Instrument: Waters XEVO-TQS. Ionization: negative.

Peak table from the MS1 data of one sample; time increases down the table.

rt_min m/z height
4.01 242.442 1.8e6
4.01 239.497 1.4e6
4.01 243.147 1.4e6
4.01 123.939 1.3e6
4.01 162.801 1.2e6
4.01 238.217 1.1e6
4.01 125.860 9.3e5
4.01 117.281 9.3e5
4.06 238.921 3.9e6
4.06 240.586 3.5e6
4.06 241.034 3.3e6
4.06 238.089 2.9e6
4.06 157.039 1.9e6
4.06 238.345 1.7e6
4.06 239.946 1.3e6
4.06 159.024 1.1e6
4.06 157.167 9.1e5
4.06 157.231 8.4e5
4.10 160.880 1.3e6
4.10 283.030 1.2e6
4.10 349.863 1.0e6
4.10 156.783 9.9e5
4.10 120.866 8.8e5
4.15 237.833 3.1e6
4.15 237.513 2.1e6
4.15 239.305 1.8e6
4.15 205.823 1.1e6
4.15 140.585 8.6e5
4.19 194.555 1.6e6
4.19 201.342 1.3e6
4.19 159.920 7.6e5
4.19 159.664 6.8e5
4.23 238.601 2.9e6
4.23 237.065 2.2e6
4.23 154.862 2.0e6
4.23 237.385 1.6e6
4.23 255.246 1.3e6
4.23 203.838 1.3e6
4.23 234.312 1.2e6
4.28 115.232 2.9e6
4.28 95.192 2.5e6
4.28 154.734 1.9e6
4.28 318.559 5.5e5
4.32 234.376 2.1e6
4.32 204.030 1.5e6
4.32 123.747 1.4e6
4.32 174.069 8.5e5
4.32 195.132 8.4e5
4.32 178.742 8.4e5
4.32 121.122 7.8e5
4.37 205.759 1.5e6
4.37 174.901 1.5e6
4.37 119.137 1.4e6
4.37 174.709 1.3e6
4.37 118.881 9.7e5
4.37 126.052 8.6e5
4.41 62.347 1.5e6
4.41 154.542 1.3e6
4.41 179.062 1.3e6
4.41 118.753 9.2e5
4.45 172.916 3.1e6
4.45 196.924 2.1e6
4.45 118.689 1.1e6
4.45 204.095 6.9e5
4.45 194.363 6.1e5
4.50 94.616 3.1e6
4.50 194.940 2.7e6
4.50 283.542 1.2e6
4.50 173.364 9.6e5
4.50 178.870 9.2e5
4.50 283.478 8.7e5
4.50 218.179 8.6e5
4.50 118.945 8.3e5
4.54 173.172 3.4e6
4.54 200.958 3.4e6
4.54 172.596 3.2e6
4.54 155.182 1.7e6
4.54 173.941 1.4e6
4.54 156.655 1.3e6
4.54 232.903 1.2e6
4.59 172.724 3.8e6
4.59 154.990 2.1e6
4.59 173.236 1.9e6
4.59 196.860 1.7e6
4.59 240.138 1.7e6
4.59 166.514 1.2e6
4.59 254.734 1.1e6
4.59 248.652 1.0e6
4.63 217.411 2.1e6
4.63 154.478 1.4e6
4.63 234.568 1.3e6
4.63 320.864 1.2e6
4.63 232.775 8.8e5
4.63 156.719 8.2e5
4.63 201.918 6.1e5
4.67 94.552 1.9e6
4.67 194.684 1.7e6
4.67 155.054 1.7e6
4.67 234.376 9.1e5
4.72 173.108 3.9e6
4.72 95.064 3.2e6
4.72 172.660 2.5e6
4.72 167.090 2.3e6
4.72 154.670 1.7e6
4.72 194.619 1.6e6
4.72 292.953 1.1e6
4.72 203.774 9.8e5
4.72 292.633 7.0e5
4.76 203.134 1.4e6
4.76 233.160 1.3e6
4.76 203.390 9.6e5
4.76 197.372 9.4e5
4.76 255.438 8.7e5
4.76 214.978 8.6e5
4.81 197.052 2.4e6
4.81 194.876 2.1e6
4.81 195.068 1.9e6
4.81 167.218 1.3e6
4.81 164.529 1.1e6
4.81 120.674 9.8e5
4.81 118.881 9.5e5
4.81 156.911 6.6e5
4.85 94.872 3.6e6
4.85 234.632 1.7e6
4.85 197.116 1.7e6
4.85 254.990 1.3e6
4.85 204.030 1.2e6
4.85 215.170 9.5e5
4.85 123.939 7.2e5
4.89 172.532 3.0e6
4.89 94.488 2.2e6
4.89 196.732 1.6e6
4.89 140.649 1.3e6
4.89 282.710 6.9e5
4.94 61.515 2.5e6
4.94 172.404 1.6e6
4.94 95.320 1.6e6
4.94 255.118 1.5e6
4.94 173.364 1.3e6
4.94 196.604 1.1e6
4.94 235.080 9.5e5
4.94 140.585 9.3e5
4.94 208.832 6.1e5
4.98 172.788 3.5e6
4.98 195.196 1.7e6
4.98 196.668 1.2e6
4.98 239.241 8.2e5
4.98 97.113 5.5e5
5.02 172.468 2.6e6
5.02 283.158 1.2e6
5.02 202.622 9.2e5
5.02 237.065 8.0e5
5.02 282.774 6.9e5
5.02 118.625 6.5e5
5.02 203.902 6.2e5
5.02 208.896 5.6e5
5.02 205.695 4.7e5
5.07 94.808 3.2e6
5.07 94.744 3.0e6
5.07 155.246 1.7e6
5.07 235.144 1.2e6
5.07 164.465 1.1e6
5.07 283.478 9.9e5
5.07 237.513 8.4e5
5.07 272.467 8.4e5
5.07 159.152 7.8e5
5.11 172.852 3.8e6
5.11 194.812 2.4e6
5.11 200.445 1.4e6
5.11 282.902 1.4e6
5.11 283.414 1.1e6
5.11 282.838 1.0e6
5.11 241.290 9.2e5
5.11 238.409 8.6e5
5.11 239.625 6.9e5
5.16 220.932 1.2e6
5.16 217.859 8.7e5
5.16 124.003 8.2e5
5.16 168.883 7.3e5
5.20 116.448 1.9e6
5.20 236.937 1.4e6
5.20 166.770 1.1e6
5.20 203.966 9.2e5
5.20 173.428 6.2e5
5.20 221.124 6.2e5
5.20 238.473 5.7e5
5.24 201.342 2.6e6
5.24 116.897 2.4e6
5.24 197.180 1.9e6
5.24 255.054 1.4e6
5.24 158.960 8.7e5
5.24 238.793 7.9e5
5.24 202.942 7.8e5
5.24 202.558 7.5e5
5.24 238.345 7.2e5
5.29 200.573 3.4e6
5.29 200.637 3.3e6
5.29 236.681 1.1e6
5.29 202.302 1.1e6
5.29 255.438 8.0e5
5.33 200.829 3.8e6
5.33 200.765 3.2e6
5.33 114.976 2.4e6
5.33 238.665 1.7e6
5.33 237.385 1.3e6
5.33 201.918 1.3e6
5.33 140.713 1.1e6
5.33 165.234 8.4e5
5.33 202.494 5.9e5
5.38 200.958 3.9e6
5.38 167.154 2.1e6
5.38 202.046 1.9e6
5.38 201.406 1.9e6
5.38 283.030 1.5e6
5.38 201.598 1.1e6
5.38 203.134 9.3e5
5.38 283.350 9.2e5
5.38 235.016 8.7e5
5.38 194.363 6.0e5
5.42 200.894 3.7e6
5.42 201.278 3.2e6
5.42 201.214 3.0e6
5.42 117.153 2.1e6
5.42 166.578 1.2e6
5.42 159.088 1.2e6
5.42 201.982 1.1e6
5.42 237.001 1.0e6
5.42 159.024 9.5e5
5.42 201.790 9.2e5
5.42 59.850 8.0e5
5.42 123.747 5.5e5
5.46 196.988 1.8e6
5.46 154.990 1.7e6
5.46 202.814 1.2e6
5.46 201.726 1.2e6
5.46 201.854 1.0e6
5.46 243.018 1.0e6
5.46 254.606 8.0e5
5.46 97.177 7.6e5
5.46 202.366 6.4e5
5.51 123.683 8.2e5
5.51 118.753 7.9e5
5.51 238.537 7.8e5
5.51 172.404 6.8e5
5.51 240.458 5.2e5
5.55 94.488 1.8e6
5.55 202.238 1.3e6
5.55 202.878 1.2e6
5.55 203.006 1.2e6
5.55 165.042 1.2e6
5.55 156.911 8.0e5
5.55 164.529 7.7e5
5.55 203.262 7.5e5
5.55 232.903 6.9e5
5.55 237.257 5.6e5
5.60 200.509 2.3e6
5.60 119.073 1.4e6
5.60 119.201 1.1e6
5.60 94.424 1.0e6
5.60 202.110 9.3e5
5.60 169.203 7.7e5
5.64 201.022 3.3e6
5.64 201.150 2.6e6
5.64 167.026 2.3e6
5.64 166.642 1.4e6
5.64 167.218 1.1e6
5.64 237.129 1.1e6
5.64 240.266 6.6e5
5.64 158.832 6.3e5
5.68 172.852 2.8e6
5.68 173.236 2.3e6
5.68 173.172 2.3e6
5.68 154.926 1.9e6
5.68 196.732 1.6e6
5.68 166.962 1.5e6
5.68 202.750 1.1e6
5.68 283.094 1.1e6
5.68 61.515 7.6e5
5.68 236.553 4.6e5
5.73 242.826 1.7e6
5.73 255.054 1.6e6
5.73 239.946 1.2e6
5.77 195.260 1.5e6
5.77 255.246 1.2e6
5.77 178.870 8.8e5
5.77 196.476 5.4e5
5.77 293.145 4.7e5
5.82 217.539 3.0e6
5.82 194.748 2.0e6
5.82 175.413 1.9e6
5.82 221.124 1.5e6
5.82 194.427 1.4e6
5.82 219.075 1.1e6
5.82 218.499 1.1e6
5.82 396.914 7.5e5
5.82 192.891 5.6e5
5.86 174.837 3.5e6
5.86 217.923 2.9e6
5.86 374.829 2.9e6
5.86 217.859 2.5e6
5.86 174.645 2.3e6
5.86 174.453 2.1e6
5.86 218.243 1.9e6
5.86 114.464 1.4e6
5.86 332.899 1.3e6
5.86 298.778 1.2e6
5.86 219.203 1.0e6
5.86 119.009 9.0e5
5.86 283.030 6.6e5
5.90 174.965 4.0e6
5.90 175.093 3.9e6
5.90 174.901 3.8e6
5.90 175.157 3.6e6
5.90 218.051 3.1e6
5.90 218.115 3.0e6
5.90 175.285 2.9e6
5.90 174.517 2.8e6
5.90 217.731 2.7e6
5.90 374.701 2.4e6
5.90 175.221 2.3e6
5.90 375.085 2.2e6
5.90 217.667 2.2e6
5.90 374.957 1.8e6
5.90 374.381 1.5e6
5.90 374.445 1.5e6
5.90 218.755 1.3e6
5.90 375.341 9.7e5
5.90 249.036 9.7e5
5.90 290.904 9.1e5
5.90 238.665 8.5e5
5.90 332.451 8.2e5
5.95 174.581 3.0e6
5.95 375.021 2.8e6
5.95 374.765 2.7e6
5.95 375.149 2.4e6
5.95 374.893 2.3e6
5.95 217.603 2.2e6
5.95 374.509 2.1e6
5.95 200.509 2.0e6
5.95 375.213 1.9e6
5.95 375.277 1.9e6
5.95 332.579 1.7e6
5.95 221.060 1.3e6
5.95 175.349 1.3e6
5.95 220.484 1.3e6
5.95 220.996 1.2e6
5.95 219.267 1.1e6
5.95 218.435 1.1e6
5.95 218.947 9.9e5
5.95 253.005 9.2e5
5.95 218.563 8.6e5
5.95 133.158 7.9e5
5.95 133.030 7.8e5
5.95 252.813 7.0e5
5.95 196.092 6.3e5
5.99 217.475 3.4e6
5.99 94.680 3.3e6
5.99 217.795 3.0e6
5.99 218.179 2.1e6
5.99 374.573 1.9e6
5.99 221.188 1.3e6
5.99 290.776 1.2e6
5.99 218.691 1.2e6
5.99 248.716 1.1e6
5.99 254.926 1.1e6
5.99 291.160 9.6e5
5.99 298.650 9.6e5
5.99 133.094 8.9e5
5.99 332.771 8.5e5
6.03 174.709 3.5e6
6.03 374.637 2.2e6
6.03 116.448 1.8e6
6.03 218.371 1.5e6
6.03 115.168 1.5e6
6.03 119.137 1.5e6
6.03 238.729 1.5e6
6.03 195.132 1.3e6
6.03 157.039 1.1e6
6.03 238.601 9.9e5
6.03 194.363 6.5e5
6.03 132.646 5.7e5
6.08 197.116 1.9e6
6.08 220.740 1.7e6
6.08 218.819 1.7e6
6.08 220.932 1.6e6
6.08 132.838 1.5e6
6.08 140.777 1.2e6
6.08 218.627 9.9e5
6.08 255.118 9.3e5
6.08 283.286 6.8e5
6.08 135.975 6.4e5
6.12 252.621 1.8e6
6.12 218.307 1.6e6
6.12 255.182 1.1e6
6.12 291.096 1.0e6
6.12 197.052 8.5e5
6.12 192.955 6.9e5
6.17 217.987 3.0e6
6.17 240.650 1.0e6
6.17 241.162 9.0e5
